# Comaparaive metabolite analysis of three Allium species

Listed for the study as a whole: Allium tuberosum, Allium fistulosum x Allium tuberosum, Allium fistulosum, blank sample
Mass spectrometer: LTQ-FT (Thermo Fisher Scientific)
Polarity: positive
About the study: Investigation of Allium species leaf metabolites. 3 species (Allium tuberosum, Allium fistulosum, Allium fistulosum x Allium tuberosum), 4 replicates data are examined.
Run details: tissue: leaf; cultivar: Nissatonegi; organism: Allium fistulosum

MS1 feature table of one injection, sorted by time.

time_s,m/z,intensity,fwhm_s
1556,602.614,4.1e4,10
1556,558.920,2.8e4,55
1558,582.101,5.0e4,10
1558,266.232,4.5e4,79
1558,1163.195,3.0e4,10
1558,195.088,2.1e4,41
1560,1110.209,1.8e4,12
1562,243.071,2.3e4,10
1562,463.130,1.1e4,18
1564,436.224,2.1e4,8
1566,401.180,7.6e4,8
1566,282.101,4.8e4,52
1566,1020.007,4.4e4,8
1566,514.137,4.1e4,8
1566,638.150,3.8e4,6
1566,617.620,3.7e4,10
1568,1153.258,3.5e4,11
1568,1153.457,2.4e4,12
1568,309.997,1.7e4,30
1570,142.097,5.3e4,33
1570,499.058,3.0e4,18
1572,807.344,4.6e4,8
1572,198.185,1.6e4,32
1572,308.000,1.5e4,69
1574,221.066,4.9e4,15
1574,389.040,1.3e4,11
1576,391.284,2.3e4,21
1576,316.092,2.0e4,16
1576,470.357,1.3e4,27
1577,541.280,3.2e4,27
1577,608.070,2.0e4,9
1577,554.175,1.8e4,37
1577,463.130,1.4e4,27
1577,609.241,1.3e4,14
1579,223.064,2.8e4,63
1581,628.194,2.5e4,62
1581,378.029,1.5e4,29
1583,1079.265,8.5e4,9
1583,362.017,2.2e4,13
1583,203.056,1.8e4,11
1585,609.289,7.7e4,15
1586,818.411,1.5e4,26
1588,224.012,4.9e4,7
1588,1153.459,3.0e4,14
1588,269.808,2.1e4,44
1588,812.419,1.7e4,33
1590,296.015,4.8e4,10
1590,1153.259,3.5e4,9
1590,337.041,3.4e4,8
1592,1153.057,3.1e4,12
1592,342.020,2.9e4,10
1593,1118.720,8.0e4,371
1593,371.029,1.8e4,9
1595,386.039,5.4e4,24
1595,610.294,3.0e4,182
1595,509.964,2.8e4,22
1595,382.029,1.9e4,56
1597,463.959,4.9e4,16
1599,224.012,7.5e4,48
1599,282.101,6.0e4,75
1600,315.093,8.6e4,73
1600,142.097,4.3e4,53
1600,243.071,2.6e4,61
1600,269.812,2.0e4,52
1602,1150.460,8.0e4,14
1602,1423.339,7.7e4,10
1602,224.185,5.4e4,10
1602,1139.271,5.3e4,8
1602,1428.097,4.4e4,10
1602,1139.676,4.1e4,12
1602,1138.872,3.4e4,10
1602,1428.599,3.0e4,13
1602,1142.680,2.8e4,10
1602,223.064,2.7e4,33
1605,1149.458,6.2e4,8
1605,810.433,5.5e4,18
1605,1139.475,5.3e4,10
1605,1427.845,2.8e4,24
1605,381.018,1.2e4,31
1607,1203.486,2.4e4,14
1607,198.185,2.2e4,24
1607,241.077,1.5e4,42
1607,811.390,1.2e4,17
1609,207.159,3.4e4,19
1609,224.187,1.9e4,11
1610,959.244,8.1e4,7
1610,598.050,3.0e4,6
1612,540.946,6.4e4,42
1612,1119.724,5.3e4,411
1612,378.025,2.5e4,55
1614,377.041,5.6e4,17
1614,207.159,1.9e4,13
1614,554.175,1.9e4,55
1616,266.234,2.9e4,19
1616,294.263,1.1e4,15
1620,807.344,7.1e4,9
1620,576.099,6.5e4,37
1623,469.353,5.0e4,72
1623,249.206,3.7e4,49
1623,242.074,2.6e4,68
